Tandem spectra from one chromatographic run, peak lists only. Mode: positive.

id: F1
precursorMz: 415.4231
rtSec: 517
ions:
- [119.1151, 100]
- [295.0712, 38]
- [397.1132, 16]
- [133.0511, 15]
- [259.0362, 9]
- [277.0462, 9]
- [120.1324, 8]
- [247.0386, 7]
- [279.1380, 6]
- [117.1286, 5]

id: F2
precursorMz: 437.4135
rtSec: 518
ions:
- [303.0945, 100]
- [304.0713, 30]
- [418.1956, 17]
- [420.2919, 15]
- [407.1895, 15]
- [419.2957, 14]
- [349.2158, 11]
- [380.1701, 9]
- [421.2602, 8]
- [321.0150, 7]

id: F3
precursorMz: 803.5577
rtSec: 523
ions:
- [581.0742, 100]
- [482.0997, 43]
- [563.0726, 35]
- [430.1208, 34]
- [582.0488, 25]
- [785.2586, 24]
- [549.1135, 13]
- [448.1304, 12]
- [786.2501, 12]
- [283.0749, 12]

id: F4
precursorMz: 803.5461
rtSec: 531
ions:
- [581.0897, 100]
- [482.0826, 58]
- [563.1029, 40]
- [530.0074, 34]
- [547.9977, 33]
- [430.1157, 33]
- [582.0863, 29]
- [549.0344, 23]
- [785.2296, 19]
- [786.2391, 19]

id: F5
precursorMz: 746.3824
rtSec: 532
ions:
- [524.0875, 100]
- [728.2189, 45]
- [425.0907, 38]
- [373.1357, 31]
- [525.0675, 23]
- [506.1018, 18]
- [729.1709, 16]
- [391.1089, 15]
- [492.0680, 15]
- [426.0562, 8]

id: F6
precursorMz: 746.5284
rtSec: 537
ions:
- [524.0864, 100]
- [425.0933, 28]
- [525.0700, 25]
- [728.2303, 23]
- [373.1078, 22]
- [506.0874, 18]
- [391.0836, 13]
- [492.0692, 12]
- [729.2607, 8]
- [426.1113, 5]

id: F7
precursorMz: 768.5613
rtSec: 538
ions:
- [514.0980, 100]
- [515.1053, 28]
- [563.0424, 17]
- [564.0802, 9]
- [501.0973, 3]
- [565.0146, 2]
- [385.1203, 1]
- [516.0666, 1]

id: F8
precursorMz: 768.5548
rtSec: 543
ions:
- [514.1411, 100]
- [515.1042, 21]
- [563.0709, 14]
- [564.0703, 5]
- [501.1721, 4]
- [749.1893, 3]
- [766.2584, 2]
- [750.3025, 2]
- [751.2354, 1]
- [750.0402, 1]

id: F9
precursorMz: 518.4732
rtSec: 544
ions:
- [500.2706, 100]
- [501.2392, 32]
- [184.0617, 25]
- [502.2576, 3]
- [185.1102, 1]

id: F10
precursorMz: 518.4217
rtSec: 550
ions:
- [500.2595, 100]
- [501.2239, 30]
- [184.0412, 25]
- [502.2205, 4]
- [471.1521, 4]
- [491.2658, 4]
- [473.9225, 3]
- [441.0543, 2]
- [486.0264, 2]
- [372.0537, 2]

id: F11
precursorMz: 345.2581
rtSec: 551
ions:
- [313.1093, 100]
- [301.1615, 33]
- [259.0735, 17]
- [314.0914, 16]
- [264.1076, 15]
- [327.1228, 10]
- [269.1517, 7]
- [295.0661, 6]
- [302.1968, 6]
- [260.0750, 3]

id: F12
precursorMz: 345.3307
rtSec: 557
ions:
- [313.1088, 100]
- [301.1594, 61]
- [314.0937, 13]
- [327.1801, 13]
- [269.0757, 12]
- [259.0504, 11]
- [295.0247, 10]
- [302.1100, 7]
- [263.9930, 6]
- [199.0717, 6]

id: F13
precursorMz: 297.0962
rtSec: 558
ions:
- [279.2002, 100]
- [277.1804, 40]
- [261.2091, 11]
- [278.1832, 10]
- [243.1102, 10]
- [280.2123, 10]
- [141.1375, 4]
- [163.0561, 4]
- [187.1212, 3]
- [193.0271, 3]

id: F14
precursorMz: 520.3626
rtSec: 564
ions:
- [184.0836, 100]
- [502.2882, 83]
- [503.2413, 22]
- [185.0650, 5]
- [504.2352, 2]
- [500.2680, 1]

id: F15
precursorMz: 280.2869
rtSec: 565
ions:
- [263.1856, 100]
- [245.2234, 93]
- [149.1835, 13]
- [246.2567, 12]
- [161.1257, 11]
- [264.1814, 10]
- [135.1142, 8]
- [175.1296, 8]
- [133.1144, 8]
- [163.1539, 7]

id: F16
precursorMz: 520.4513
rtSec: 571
ions:
- [184.0434, 100]
- [502.2832, 91]
- [503.2880, 28]
- [185.0257, 7]
- [504.2014, 3]
- [498.0268, 2]
- [369.0844, 2]
- [475.2037, 2]
- [486.3032, 2]
- [504.4161, 1]

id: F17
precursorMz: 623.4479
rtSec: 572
ions:
- [423.1870, 100]
- [569.1506, 58]
- [551.2202, 49]
- [356.1041, 45]
- [369.0832, 43]
- [477.2172, 40]
- [495.2025, 39]
- [552.2970, 32]
- [424.1084, 31]
- [332.0352, 30]

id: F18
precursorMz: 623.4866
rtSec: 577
ions:
- [621.3329, 100]
- [332.1076, 89]
- [335.2313, 31]
- [333.1003, 28]
- [578.1387, 24]
- [604.1820, 22]
- [423.0941, 20]
- [495.1597, 19]
- [607.2940, 17]
- [551.1325, 16]

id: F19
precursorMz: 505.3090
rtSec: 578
ions:
- [349.1293, 100]
- [299.1551, 63]
- [350.1143, 14]
- [348.0957, 11]
- [300.1795, 9]
- [351.0902, 7]
- [445.1843, 4]
- [444.0517, 3]
- [495.5378, 3]
- [331.0472, 3]

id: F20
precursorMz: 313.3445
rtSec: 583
ions:
- [232.0023, 100]
- [295.1702, 25]
- [233.0516, 17]
- [278.0284, 13]
- [269.1127, 13]
- [277.1768, 9]
- [296.1955, 9]
- [294.0528, 6]
- [267.0916, 4]
- [139.1783, 3]

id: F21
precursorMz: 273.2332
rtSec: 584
ions:
- [203.0523, 100]
- [231.0910, 28]
- [177.0489, 25]
- [221.0594, 25]
- [255.0792, 14]
- [203.9817, 6]
- [219.0614, 5]
- [245.0234, 5]
- [107.1418, 5]
- [189.0880, 4]

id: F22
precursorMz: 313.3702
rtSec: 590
ions:
- [295.1506, 100]
- [294.2197, 95]
- [232.0254, 54]
- [269.1388, 41]
- [293.1783, 41]
- [292.0670, 35]
- [296.1766, 34]
- [290.2060, 33]
- [233.0545, 30]
- [282.7719, 19]

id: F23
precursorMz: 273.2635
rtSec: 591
ions:
- [203.0522, 100]
- [177.0906, 58]
- [221.0332, 41]
- [231.0947, 34]
- [257.1664, 31]
- [189.0533, 14]
- [255.0944, 13]
- [204.1010, 12]
- [245.0551, 9]
- [227.1117, 8]

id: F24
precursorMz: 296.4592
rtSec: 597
ions:
- [277.1707, 100]
- [279.1718, 28]
- [278.2013, 21]
- [179.1500, 19]
- [261.2419, 12]
- [233.2065, 10]
- [243.1572, 9]
- [280.2128, 4]
- [135.1177, 4]
- [262.2550, 3]

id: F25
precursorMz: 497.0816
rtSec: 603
ions:
- [478.2908, 100]
- [479.2824, 25]
- [184.0905, 22]
- [480.3036, 20]
- [481.3042, 1]

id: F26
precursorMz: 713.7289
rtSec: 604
ions:
- [695.3789, 100]
- [641.3106, 96]
- [694.2545, 58]
- [419.1381, 58]
- [479.1827, 42]
- [463.1897, 39]
- [375.2046, 38]
- [676.1985, 38]
- [652.1569, 37]
- [696.1055, 36]

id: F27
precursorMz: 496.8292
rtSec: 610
ions:
- [480.3374, 100]
- [478.3186, 16]
- [236.1160, 10]
- [479.2682, 3]
- [184.0150, 3]
- [454.9638, 1]
- [200.1160, 1]
- [450.2855, 1]
- [452.0168, 1]
- [144.0741, 1]

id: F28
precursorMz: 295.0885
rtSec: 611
ions:
- [277.1846, 100]
- [276.1786, 45]
- [233.1840, 35]
- [278.1749, 13]
- [279.1793, 12]
- [135.1653, 11]
- [250.2053, 10]
- [275.1891, 9]
- [149.1045, 7]
- [241.1487, 6]

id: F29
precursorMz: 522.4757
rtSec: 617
ions:
- [504.3022, 100]
- [184.0557, 30]
- [505.2844, 30]
- [506.3549, 5]
- [477.9902, 1]

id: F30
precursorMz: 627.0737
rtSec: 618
ions:
- [459.9785, 100]
- [441.9944, 43]
- [608.8960, 28]
- [312.9456, 24]
- [460.9812, 22]
- [442.9821, 15]
- [372.9002, 11]
- [462.0055, 9]
- [443.9311, 5]
- [314.9488, 5]

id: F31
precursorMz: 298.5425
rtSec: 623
ions:
- [280.1935, 100]
- [279.2000, 51]
- [245.2711, 46]
- [262.2307, 25]
- [263.1308, 19]
- [172.0842, 16]
- [271.0536, 15]
- [227.0220, 15]
- [137.0808, 15]
- [109.1429, 15]

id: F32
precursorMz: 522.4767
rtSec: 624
ions:
- [504.3087, 100]
- [505.3066, 32]
- [184.0474, 17]
- [479.1864, 8]
- [500.6943, 4]
- [506.2305, 4]
- [362.1783, 4]
- [503.2151, 3]
- [503.0066, 3]
- [479.8784, 3]

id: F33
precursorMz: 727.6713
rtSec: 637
ions:
- [641.2910, 100]
- [642.2634, 79]
- [463.2445, 43]
- [479.1558, 22]
- [602.2201, 20]
- [464.2116, 19]
- [601.2251, 19]
- [643.2484, 17]
- [287.1507, 16]
- [375.1729, 15]

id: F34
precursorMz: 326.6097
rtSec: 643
ions:
- [186.2157, 100]
- [184.2167, 9]
- [308.3543, 4]
- [307.1717, 3]
- [292.2621, 3]
- [243.2095, 3]
- [183.0843, 2]
- [185.8345, 2]
- [293.1157, 2]
- [154.0844, 2]

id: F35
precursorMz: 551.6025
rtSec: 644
ions:
- [425.1719, 100]
- [465.1458, 78]
- [287.1391, 40]
- [199.0935, 22]
- [271.1009, 21]
- [426.1141, 20]
- [466.1692, 18]
- [183.0410, 15]
- [303.0500, 11]
- [479.1898, 10]

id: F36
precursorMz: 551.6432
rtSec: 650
ions:
- [425.1696, 100]
- [465.1666, 63]
- [287.0801, 33]
- [199.0341, 33]
- [426.2230, 30]
- [533.1874, 30]
- [532.2265, 27]
- [243.0917, 25]
- [371.1984, 23]
- [448.1900, 22]

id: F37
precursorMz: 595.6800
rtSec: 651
ions:
- [469.1960, 100]
- [509.2231, 65]
- [331.2115, 28]
- [576.2471, 26]
- [577.1973, 23]
- [375.2516, 21]
- [470.2022, 21]
- [510.2164, 19]
- [243.0863, 19]
- [585.8631, 14]

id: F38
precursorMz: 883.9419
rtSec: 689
ions:
- [796.5462, 100]
- [863.5189, 88]

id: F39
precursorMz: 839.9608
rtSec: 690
ions:
- [820.2414, 100]

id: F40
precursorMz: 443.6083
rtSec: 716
ions:
- [425.2279, 100]
- [301.1236, 76]
- [319.0668, 70]
- [424.3194, 58]
- [426.1896, 55]
- [324.2885, 36]
- [380.1505, 32]
- [394.1804, 29]
- [320.0336, 27]
- [440.3921, 26]

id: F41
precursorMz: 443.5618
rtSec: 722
ions:
- [381.2226, 100]
- [425.2509, 85]
- [382.2699, 47]
- [426.2842, 28]
- [317.2036, 21]
- [310.0855, 15]
- [308.0901, 14]
- [165.0534, 13]
- [426.0185, 12]
- [424.3972, 12]

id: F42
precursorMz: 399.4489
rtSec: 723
ions:
- [379.2685, 100]
- [382.3763, 44]
- [380.1842, 36]
- [363.2315, 28]
- [287.9485, 26]
- [313.1569, 24]
- [292.0533, 23]
- [217.1018, 21]
- [383.4259, 20]
- [178.9613, 19]

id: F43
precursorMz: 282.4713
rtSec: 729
ions:
- [265.2265, 100]
- [247.2063, 95]
- [135.1428, 16]
- [149.1101, 16]
- [266.2101, 14]
- [248.1753, 14]
- [163.1449, 12]
- [109.1253, 11]
- [177.1700, 10]
- [191.1637, 9]

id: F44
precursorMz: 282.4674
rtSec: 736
ions:
- [247.1983, 100]
- [265.2030, 96]
- [149.1394, 20]
- [163.1332, 15]
- [135.1092, 14]
- [248.2680, 11]
- [177.0785, 11]
- [121.1143, 9]
- [191.1894, 9]
- [107.1099, 8]

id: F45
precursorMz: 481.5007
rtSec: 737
ions:
- [355.1994, 100]
- [356.2052, 18]
- [463.2191, 17]
- [407.1867, 16]
- [461.1752, 10]
- [462.1582, 9]
- [465.2311, 8]
- [409.1509, 6]
- [406.2077, 5]
- [464.2128, 5]

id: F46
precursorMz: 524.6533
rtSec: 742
ions:
- [359.2147, 100]
- [313.3021, 76]
- [360.1823, 46]
- [359.7042, 39]
- [314.2507, 16]
- [331.1951, 16]
- [360.7182, 12]
- [358.2655, 6]
- [361.2129, 6]
- [479.2248, 5]

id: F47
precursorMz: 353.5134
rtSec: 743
ions:
- [301.1469, 100]
- [338.9282, 95]
- [207.1156, 90]
- [261.1468, 58]
- [247.8656, 52]
- [145.1149, 47]
- [336.1856, 46]
- [303.2408, 44]
- [263.0845, 39]
- [343.2101, 38]

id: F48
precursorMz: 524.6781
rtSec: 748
ions:
- [359.2237, 100]
- [313.2505, 75]
- [359.7162, 38]
- [360.2128, 34]
- [314.2844, 19]
- [360.7043, 17]
- [331.1213, 9]
- [357.7332, 7]
- [505.1811, 6]
- [358.2170, 6]

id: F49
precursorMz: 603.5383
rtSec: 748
ions:
- [559.2377, 100]
- [515.2653, 47]
- [560.2582, 40]
- [585.1793, 25]
- [313.1205, 20]
- [541.2634, 20]
- [516.2516, 16]
- [349.2122, 13]
- [586.1466, 10]
- [269.1601, 9]

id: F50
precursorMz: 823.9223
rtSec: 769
ions:
- [797.4009, 100]
- [736.4783, 90]
- [428.2407, 76]
- [822.3555, 56]
- [381.1157, 56]

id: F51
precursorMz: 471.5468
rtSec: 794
ions:
- [329.1689, 100]
- [469.3193, 97]
- [425.2911, 96]
- [463.3112, 79]
- [453.0546, 79]
- [361.2825, 74]
- [342.1780, 71]
- [388.6685, 68]
- [452.2771, 67]
- [289.0843, 66]

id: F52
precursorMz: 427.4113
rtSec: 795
ions:
- [379.2249, 100]
- [408.2568, 53]
- [409.2346, 45]
- [380.2169, 39]
- [407.3354, 31]
- [381.2645, 26]
- [283.0748, 19]
- [337.2408, 16]
- [397.2762, 15]
- [285.0716, 13]

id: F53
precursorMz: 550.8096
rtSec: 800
ions:
- [294.2666, 100]
- [300.2706, 22]
- [295.2711, 19]
- [282.2534, 7]
- [532.5244, 4]
- [533.5122, 3]
- [301.2769, 3]
- [296.2563, 3]
- [514.4650, 3]
- [266.2924, 2]

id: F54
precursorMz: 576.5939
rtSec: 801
ions:
- [458.3810, 100]
- [558.4330, 38]
- [378.3875, 28]
- [559.4692, 27]
- [410.0262, 25]
- [459.3657, 21]
- [360.2563, 18]
- [276.2987, 13]
- [410.1776, 12]
- [293.2431, 10]

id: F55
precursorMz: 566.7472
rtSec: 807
ions:
- [387.2437, 100]
- [341.2870, 82]
- [388.1920, 48]
- [387.7134, 38]
- [388.6932, 29]
- [342.2652, 19]
- [507.2050, 11]
- [389.1710, 9]
- [385.7629, 9]
- [359.2733, 5]

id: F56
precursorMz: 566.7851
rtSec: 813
ions:
- [387.2394, 100]
- [341.3212, 82]
- [388.2083, 47]
- [387.7423, 45]
- [388.7311, 21]
- [342.2839, 18]
- [386.2626, 8]
- [385.7914, 6]
- [359.3147, 6]
- [507.1876, 6]

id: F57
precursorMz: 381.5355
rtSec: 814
ions:
- [341.1017, 100]
- [281.2926, 96]
- [220.2716, 63]
- [365.1784, 57]
- [307.1779, 57]
- [364.2951, 57]
- [340.1468, 56]
- [211.2406, 55]
- [267.0154, 55]
- [358.9277, 51]

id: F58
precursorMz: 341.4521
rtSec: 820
ions:
- [285.2066, 100]
- [137.1537, 38]
- [123.1551, 33]
- [155.1130, 17]
- [314.3344, 13]
- [121.0586, 12]
- [112.0842, 12]
- [136.1250, 11]
- [249.2377, 11]
- [111.0945, 10]

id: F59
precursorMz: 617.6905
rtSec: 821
ions:
- [320.2406, 100]
- [319.2186, 38]
- [599.3649, 35]
- [335.1569, 30]
- [600.3651, 26]
- [321.2083, 22]
- [598.2973, 21]
- [573.3656, 18]
- [341.2546, 17]
- [597.4000, 14]

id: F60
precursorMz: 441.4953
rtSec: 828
ions:
- [423.2367, 100]
- [432.2428, 38]
- [215.9552, 29]
- [198.0270, 29]
- [422.1646, 28]
- [424.3111, 27]
- [292.2621, 27]
- [341.0992, 26]
- [425.0060, 24]
- [325.1700, 23]

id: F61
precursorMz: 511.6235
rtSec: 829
ions:
- [397.2744, 100]
- [399.2932, 68]
- [398.2645, 30]
- [400.2979, 15]
- [492.2919, 12]
- [437.1523, 12]
- [439.2375, 8]
- [493.3642, 7]
- [435.1923, 7]
- [455.2988, 6]

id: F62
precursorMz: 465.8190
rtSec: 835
ions:
- [353.3000, 100]
- [355.2383, 62]
- [198.0063, 42]
- [351.0932, 22]
- [339.1142, 21]
- [449.1810, 19]
- [337.1004, 18]
- [247.2736, 17]
- [352.0580, 14]
- [283.1794, 14]

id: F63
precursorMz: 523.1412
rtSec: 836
ions:
- [319.1656, 100]
- [221.1077, 92]
- [223.0548, 43]
- [354.2296, 28]
- [482.1636, 17]
- [325.1918, 15]
- [337.1871, 15]
- [409.2550, 14]
- [207.0631, 14]
- [463.1765, 13]

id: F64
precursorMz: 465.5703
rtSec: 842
ions:
- [353.2450, 100]
- [351.2378, 38]
- [354.2036, 15]
- [352.2405, 7]
- [350.2529, 4]
- [405.2526, 3]
- [355.1920, 3]
- [448.4592, 3]
- [435.2763, 3]
- [449.1739, 3]

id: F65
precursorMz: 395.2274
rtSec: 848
ions:
- [270.1179, 100]
- [271.1285, 27]
- [269.1454, 23]
- [349.2217, 9]
- [255.1189, 9]
- [251.1206, 8]
- [377.2476, 6]
- [265.2198, 6]
- [201.0868, 5]
- [243.0566, 4]

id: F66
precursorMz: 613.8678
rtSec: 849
ions:
- [357.0168, 100]
- [355.0063, 60]
- [356.0293, 55]
- [333.1685, 46]
- [358.0119, 25]
- [335.1993, 25]
- [397.2270, 22]
- [571.2870, 19]
- [611.8458, 17]
- [509.3299, 17]

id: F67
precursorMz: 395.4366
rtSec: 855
ions:
- [270.1265, 100]
- [271.1062, 33]
- [269.1213, 23]
- [377.2899, 15]
- [255.0858, 11]
- [265.1378, 10]
- [199.1761, 8]
- [283.2074, 7]
- [201.0539, 6]
- [349.2961, 6]

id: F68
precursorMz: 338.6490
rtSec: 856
ions:
- [321.2922, 100]
- [303.3201, 91]
- [304.3130, 25]
- [322.2817, 23]
- [149.1076, 11]
- [163.1183, 11]
- [135.0949, 10]
- [254.2401, 8]
- [121.0993, 7]
- [219.2450, 7]

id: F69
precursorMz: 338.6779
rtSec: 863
ions:
- [321.2863, 100]
- [303.2805, 77]
- [304.2130, 18]
- [322.3318, 15]
- [163.1017, 11]
- [149.1686, 10]
- [268.2279, 9]
- [121.0944, 8]
- [137.1482, 8]
- [254.2484, 8]

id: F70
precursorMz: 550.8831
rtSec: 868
ions:
- [298.3440, 100]
- [377.3121, 12]
- [531.3459, 11]
- [393.1252, 10]
- [385.2061, 8]
- [532.2867, 6]
- [343.2512, 5]
- [313.2376, 5]
- [407.3282, 5]
- [493.3915, 4]

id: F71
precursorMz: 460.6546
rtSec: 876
ions:
- [442.3637, 100]
- [210.0819, 31]
- [443.3617, 28]
- [250.2449, 21]
- [192.1112, 17]
- [364.2762, 14]
- [382.2818, 11]
- [414.3862, 10]
- [135.1353, 7]
- [348.2028, 6]

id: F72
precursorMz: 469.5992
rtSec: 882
ions:
- [270.2322, 100]
- [340.1243, 13]
- [467.3138, 12]
- [271.1866, 10]
- [382.0843, 7]
- [452.4756, 6]
- [348.2719, 6]
- [432.8030, 6]
- [338.2405, 6]
- [453.4150, 6]

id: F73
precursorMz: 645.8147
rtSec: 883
ions:
- [333.1519, 100]
- [601.3838, 66]
- [423.2208, 24]
- [589.3297, 22]
- [627.3597, 20]
- [334.1654, 19]
- [602.3776, 18]
- [603.3376, 15]
- [389.1723, 14]
- [628.5306, 12]

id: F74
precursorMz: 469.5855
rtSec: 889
ions:
- [270.2546, 100]
- [283.1075, 37]
- [451.0811, 33]
- [359.2341, 30]
- [400.2125, 22]
- [452.2275, 19]
- [441.3184, 18]
- [424.2955, 18]
- [248.2093, 18]
- [391.6780, 18]

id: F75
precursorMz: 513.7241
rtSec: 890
ions:
- [471.2415, 100]
- [398.2410, 50]
- [472.2603, 34]
- [395.2436, 30]
- [399.1881, 27]
- [496.3900, 27]
- [283.2225, 23]
- [397.2689, 22]
- [473.2589, 22]
- [495.2820, 18]

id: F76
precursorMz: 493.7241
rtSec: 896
ions:
- [381.2952, 100]
- [379.2542, 59]
- [383.3076, 15]
- [382.2132, 11]
- [413.3393, 9]
- [474.2001, 5]
- [477.2473, 4]
- [445.7718, 4]
- [352.6783, 4]
- [380.1836, 4]

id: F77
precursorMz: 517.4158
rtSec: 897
ions:
- [371.2260, 100]
- [429.2338, 86]
- [515.3401, 57]
- [475.2319, 42]
- [430.2641, 34]
- [373.3078, 28]
- [372.2000, 26]
- [349.1710, 25]
- [431.2145, 22]
- [303.2056, 18]

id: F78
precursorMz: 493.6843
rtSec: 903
ions:
- [381.2875, 100]
- [379.2756, 32]
- [382.3001, 17]
- [380.2429, 13]
- [353.2500, 7]
- [465.2761, 6]
- [413.4901, 6]
- [383.3446, 5]
- [336.1467, 5]
- [475.4165, 5]

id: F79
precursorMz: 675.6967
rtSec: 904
ions:
- [389.1296, 100]
- [419.1529, 93]
- [541.3151, 92]
- [657.3417, 32]
- [285.0635, 26]
- [542.2777, 24]
- [673.3335, 23]
- [390.1209, 20]
- [335.1445, 17]
- [420.1229, 16]

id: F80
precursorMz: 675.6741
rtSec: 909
ions:
- [673.3747, 100]
- [673.0541, 64]
- [541.2844, 42]
- [419.2018, 35]
- [673.7141, 33]
- [389.1711, 28]
- [575.3278, 19]
- [420.1781, 18]
- [657.3108, 18]
- [335.1265, 15]

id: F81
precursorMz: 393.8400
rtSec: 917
ions:
- [268.1544, 100]
- [269.1436, 33]
- [267.1624, 21]
- [134.1381, 17]
- [335.2297, 16]
- [309.1645, 9]
- [251.1812, 8]
- [199.1293, 7]
- [211.1327, 7]
- [283.2084, 5]

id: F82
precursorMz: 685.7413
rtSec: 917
ions:
- [627.3194, 100]
- [629.3240, 55]
- [515.3091, 43]
- [628.2051, 43]
- [429.8545, 43]
- [563.4761, 41]
- [683.0621, 34]
- [597.2775, 34]
- [628.3819, 33]
- [365.1805, 32]

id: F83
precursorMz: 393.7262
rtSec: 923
ions:
- [268.1190, 100]
- [269.1618, 41]
- [267.1020, 22]
- [335.2421, 18]
- [199.0962, 10]
- [211.1389, 9]
- [375.2878, 9]
- [323.2184, 8]
- [251.1150, 8]
- [270.1143, 7]

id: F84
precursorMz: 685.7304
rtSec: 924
ions:
- [431.1627, 100]
- [425.1823, 70]
- [683.3572, 69]
- [515.4940, 63]
- [515.3225, 62]
- [505.2127, 60]
- [350.0268, 56]
- [351.2253, 55]
- [501.3032, 53]
- [356.1466, 52]

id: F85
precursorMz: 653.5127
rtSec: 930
ions:
- [651.5306, 100]
- [635.3245, 47]
- [649.3267, 38]
- [339.2110, 37]
- [533.2542, 36]
- [515.3201, 35]
- [317.2201, 29]
- [633.3058, 28]
- [648.3564, 23]
- [517.3079, 22]

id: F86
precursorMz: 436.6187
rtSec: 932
ions:
- [418.3800, 100]
- [200.0604, 97]
- [419.2717, 60]
- [392.3903, 50]
- [210.0963, 43]
- [211.0909, 22]
- [340.2662, 21]
- [393.4306, 17]
- [239.0791, 15]
- [378.6600, 13]

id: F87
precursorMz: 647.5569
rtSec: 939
ions:
- [527.3706, 100]
- [528.3396, 39]
- [567.3267, 13]
- [529.2821, 5]
- [568.2758, 4]
- [645.4191, 4]
- [559.3076, 3]
- [383.3977, 3]
- [543.3756, 2]
- [339.2280, 2]

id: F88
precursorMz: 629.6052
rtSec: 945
ions:
- [573.3074, 100]
- [574.2976, 37]
- [317.1241, 26]
- [261.0796, 9]
- [575.2804, 7]
- [318.1310, 7]
- [373.3082, 2]
- [354.3325, 2]
- [337.2461, 2]
- [223.0182, 2]

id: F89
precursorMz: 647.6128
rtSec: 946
ions:
- [527.3537, 100]
- [528.3488, 33]
- [567.3246, 13]
- [529.3784, 6]
- [645.4443, 4]
- [568.3688, 3]
- [543.4082, 3]
- [640.3459, 3]
- [335.1426, 2]
- [483.3913, 2]

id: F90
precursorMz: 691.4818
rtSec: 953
ions:
- [571.3688, 100]
- [572.3536, 46]
- [573.3939, 9]
- [611.3286, 6]
- [689.3569, 6]
- [551.4288, 2]
- [612.2703, 2]
- [549.4425, 1]
- [689.5425, 1]
- [603.3672, 1]

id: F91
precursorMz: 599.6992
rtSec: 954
ions:
- [319.2003, 100]
- [320.2167, 17]
- [597.3818, 5]
- [371.1380, 2]
- [481.3126, 2]
- [339.1838, 2]
- [594.6259, 2]
- [415.2108, 1]
- [263.1255, 1]
- [527.3989, 1]

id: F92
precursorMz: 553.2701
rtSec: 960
ions:
- [397.2600, 100]
- [229.0420, 38]
- [398.1934, 27]
- [551.2678, 11]
- [399.2441, 8]
- [551.6008, 8]
- [347.2705, 4]
- [230.1100, 3]
- [283.2550, 3]
- [533.3884, 3]

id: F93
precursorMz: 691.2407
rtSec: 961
ions:
- [571.3622, 100]
- [572.3783, 41]
- [349.1447, 17]
- [573.3872, 7]
- [689.3672, 7]
- [611.2821, 4]
- [673.3708, 4]
- [350.1685, 3]
- [588.3806, 2]
- [672.2971, 2]

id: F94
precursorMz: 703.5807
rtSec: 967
ions:
- [569.3076, 100]
- [701.4150, 85]
- [389.1808, 82]
- [419.1495, 80]
- [570.2672, 37]
- [685.4066, 37]
- [563.4247, 27]
- [529.2673, 26]
- [673.2694, 24]
- [686.3667, 21]

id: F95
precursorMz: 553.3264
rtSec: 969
ions:
- [551.3718, 100]
- [397.2372, 37]
- [398.2828, 21]
- [509.2992, 11]
- [534.4753, 11]
- [479.2984, 10]
- [229.0592, 10]
- [441.2894, 9]
- [536.3380, 8]
- [551.7699, 8]

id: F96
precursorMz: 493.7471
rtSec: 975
ions:
- [381.2383, 100]
- [382.2224, 23]
- [269.0817, 12]
- [270.0709, 4]
- [383.2458, 2]
- [471.9140, 1]

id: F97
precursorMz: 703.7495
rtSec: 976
ions:
- [425.2531, 100]
- [407.2563, 17]
- [443.2561, 10]
- [569.3092, 6]
- [379.2520, 6]
- [701.3438, 5]
- [698.3841, 4]
- [563.4586, 3]
- [687.3646, 3]
- [397.2486, 3]

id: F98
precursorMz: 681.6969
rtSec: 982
ions:
- [561.2543, 100]
- [663.3668, 56]
- [543.3236, 53]
- [545.3492, 41]
- [562.3312, 23]
- [544.2611, 23]
- [411.2852, 20]
- [664.3552, 20]
- [663.0011, 18]
- [546.3153, 18]

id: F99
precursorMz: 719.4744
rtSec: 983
ions:
- [716.7436, 100]
- [716.4402, 57]
- [717.0927, 45]
- [577.4191, 32]
- [717.4454, 25]
- [716.1140, 23]
- [497.1640, 21]
- [577.6082, 11]
- [439.1327, 8]
- [686.0618, 8]

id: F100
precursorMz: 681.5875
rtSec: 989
ions:
- [561.2559, 100]
- [679.4500, 94]
- [663.3252, 80]
- [664.3367, 58]
- [543.3328, 57]
- [545.3001, 56]
- [663.0078, 44]
- [544.3156, 22]
- [561.4003, 19]
- [562.2423, 19]

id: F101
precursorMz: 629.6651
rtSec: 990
ions:
- [609.4371, 100]
- [627.4209, 97]
- [625.4301, 94]
- [626.2775, 89]
- [373.2051, 80]
- [613.4350, 65]
- [339.0064, 58]
- [317.9730, 57]
- [586.2755, 56]
- [484.8040, 47]

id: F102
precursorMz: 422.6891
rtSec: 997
ions:
- [336.2532, 100]
- [337.2330, 30]
- [134.1306, 23]
- [350.2430, 11]
- [148.1283, 11]
- [322.1984, 9]
- [351.2490, 6]
- [338.2538, 4]
- [296.2200, 4]
- [323.2140, 4]

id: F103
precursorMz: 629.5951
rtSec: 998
ions:
- [613.2991, 100]
- [353.2656, 69]
- [585.4965, 67]
- [317.1687, 63]
- [339.2445, 61]
- [503.2990, 61]
- [516.2758, 60]
- [513.4064, 59]
- [415.2356, 59]
- [467.1469, 58]

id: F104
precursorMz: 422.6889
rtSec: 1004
ions:
- [336.2441, 100]
- [337.2351, 31]
- [148.1360, 17]
- [351.2578, 11]
- [322.2639, 10]
- [134.0755, 10]
- [350.2776, 9]
- [338.2334, 5]
- [323.2272, 4]
- [296.2686, 4]

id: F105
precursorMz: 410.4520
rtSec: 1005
ions:
- [283.1563, 100]
- [190.0469, 63]
- [162.0903, 30]
- [289.0415, 26]
- [284.1536, 18]
- [191.0734, 9]
- [134.1151, 6]
- [163.0454, 4]
- [380.1935, 3]
- [288.1014, 2]

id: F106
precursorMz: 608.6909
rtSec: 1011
ions:
- [219.2091, 100]
- [602.5217, 66]
- [327.1469, 59]
- [355.0149, 52]
- [509.1153, 37]
- [404.8035, 33]
- [353.1780, 26]
- [421.1758, 14]
- [352.1113, 8]
- [408.1562, 2]

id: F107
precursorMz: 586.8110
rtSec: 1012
ions:
- [530.3337, 100]
- [474.2858, 54]
- [531.3528, 40]
- [475.2586, 24]
- [532.3494, 7]
- [476.2945, 7]
- [335.1358, 5]
- [418.3308, 1]
- [529.7722, 1]

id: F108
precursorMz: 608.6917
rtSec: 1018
ions:
- [495.2308, 100]
- [403.2031, 92]
- [563.4312, 87]
- [407.3393, 87]
- [547.2969, 80]
- [354.9624, 78]
- [567.1473, 75]
- [203.1780, 69]
- [577.2562, 68]
- [339.3007, 65]

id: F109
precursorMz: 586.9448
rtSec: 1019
ions:
- [530.3015, 100]
- [474.2800, 48]
- [531.3336, 30]
- [475.2559, 17]
- [335.1343, 12]
- [532.3210, 9]
- [476.2115, 3]
- [246.1471, 2]
- [393.1918, 2]
- [467.3373, 1]

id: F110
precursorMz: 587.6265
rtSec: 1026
ions:
- [530.3151, 100]
- [474.2878, 44]
- [531.3266, 30]
- [475.2584, 20]
- [331.0469, 16]
- [532.3330, 8]
- [354.2513, 6]
- [335.1135, 6]
- [393.1999, 5]
- [467.2899, 5]

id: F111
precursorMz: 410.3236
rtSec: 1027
ions:
- [283.1266, 100]
- [190.0517, 67]
- [162.1053, 36]
- [289.0804, 26]
- [284.1536, 16]
- [134.1658, 9]
- [191.0571, 6]
- [287.1578, 4]
- [163.1369, 3]
- [290.1429, 2]

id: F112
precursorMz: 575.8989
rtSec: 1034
ions:
- [340.2506, 100]
- [319.2340, 90]
- [453.2399, 89]
- [354.9929, 70]
- [355.3006, 58]
- [574.2702, 50]
- [313.1918, 46]
- [558.4421, 42]
- [191.1570, 40]
- [559.3492, 39]

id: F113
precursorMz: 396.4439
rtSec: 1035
ions:
- [340.3322, 100]
- [341.4032, 27]
- [283.1383, 17]
- [284.2519, 9]
- [269.2456, 9]
- [374.4450, 7]
- [270.1493, 7]
- [190.0584, 6]
- [377.2637, 5]
- [360.2095, 5]

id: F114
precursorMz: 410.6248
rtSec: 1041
ions:
- [283.1665, 100]
- [190.0611, 67]
- [289.0646, 27]
- [162.0885, 26]
- [284.1642, 19]
- [191.0482, 6]
- [134.1276, 5]
- [163.0352, 4]
- [289.8615, 3]
- [290.0894, 2]

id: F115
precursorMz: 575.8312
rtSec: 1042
ions:
- [471.2645, 100]
- [340.1686, 59]
- [453.2754, 49]
- [355.2519, 37]
- [393.2402, 31]
- [319.2357, 30]
- [533.2277, 29]
- [556.3511, 25]
- [574.2115, 22]
- [339.3141, 21]

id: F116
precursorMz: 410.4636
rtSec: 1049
ions:
- [283.1535, 100]
- [190.0781, 74]
- [289.0795, 36]
- [162.0885, 28]
- [284.1306, 25]
- [191.0709, 11]
- [134.0712, 8]
- [290.0320, 5]
- [288.3336, 4]
- [163.0242, 4]

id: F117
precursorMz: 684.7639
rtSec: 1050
ions:
- [429.0123, 100]
- [430.0417, 46]
- [355.0306, 23]
- [430.9832, 21]
- [356.0109, 9]
- [268.9743, 6]
- [358.9300, 5]
- [359.4453, 4]
- [617.4521, 3]
- [284.9478, 3]

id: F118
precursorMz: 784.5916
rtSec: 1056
ions:
- [601.4336, 100]
- [501.3144, 91]
- [781.5497, 87]
- [527.3151, 65]
- [677.4492, 48]
- [599.3677, 40]
- [605.5274, 40]
- [603.5339, 39]
- [604.5130, 39]
- [502.2771, 39]

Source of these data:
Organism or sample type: Fungi
Mass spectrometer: amaZon X
Preparation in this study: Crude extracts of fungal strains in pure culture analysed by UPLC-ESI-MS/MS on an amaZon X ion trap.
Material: crude extract of pure fungal culture
Method: UPLC-ESI-MS/MS, amaZon X
Setting: root endosphere isolate
Project: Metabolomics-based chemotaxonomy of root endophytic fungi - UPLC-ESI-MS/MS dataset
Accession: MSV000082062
